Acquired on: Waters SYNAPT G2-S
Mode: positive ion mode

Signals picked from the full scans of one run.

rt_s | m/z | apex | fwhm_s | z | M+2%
86 | 194.067 | 8.3e3 | 4 | - | -
86 | 279.100 | 8.3e3 | 5 | - | -
86 | 163.087 | 8.1e3 | 3 | - | -
86 | 212.091 | 7.9e3 | 4 | - | -
86 | 553.262 | 5.0e3 | 3 | - | -
86 | 211.108 | 5.0e3 | 8 | - | -
86 | 150.058 | 4.6e3 | 4 | - | -
86 | 213.087 | 4.3e3 | 5 | - | -
86 | 247.109 | 3.6e3 | 5 | - | -
86 | 215.139 | 3.3e3 | 7 | - | -
86 | 193.097 | 2.2e3 | 8 | - | -
86 | 232.155 | 2.0e3 | 6 | - | -
86 | 269.114 | 1.7e3 | 28 | - | -
86 | 328.152 | 1.4e3 | 7 | - | -
86 | 266.126 | 1.1e3 | 11 | - | -
87 | 290.150 | 7.2e3 | 5 | 1 | -
87 | 343.096 | 5.3e3 | 5 | - | -
87 | 180.102 | 4.3e3 | 4 | - | -
87 | 296.160 | 4.2e3 | 4 | - | -
87 | 122.060 | 4.1e3 | 4 | - | -
87 | 250.107 | 3.9e3 | 5 | - | -
87 | 188.036 | 2.9e3 | 5 | - | -
87 | 307.059 | 2.9e3 | 3 | - | -
87 | 245.095 | 2.8e3 | 4 | - | -
87 | 333.115 | 2.5e3 | 3 | - | -
87 | 307.129 | 2.4e3 | 12 | - | -
87 | 139.039 | 2.4e3 | 9 | - | -
87 | 324.192 | 1.8e3 | 3 | - | -
87 | 384.188 | 1.7e3 | 6 | - | -
87 | 111.044 | 1.7e3 | 8 | - | -
87 | 261.088 | 1.5e3 | 6 | - | -
88 | 292.118 | 8.1e3 | 5 | - | -
88 | 160.042 | 7.8e3 | 3 | - | -
88 | 328.140 | 7.1e3 | 3 | - | -
88 | 311.160 | 5.7e3 | 7 | - | -
88 | 204.068 | 4.0e3 | 6 | - | -
88 | 264.123 | 3.6e3 | 6 | - | -
88 | 221.129 | 3.1e3 | 5 | - | -
88 | 322.176 | 3.0e3 | 3 | - | -
88 | 312.156 | 2.7e3 | 4 | - | -
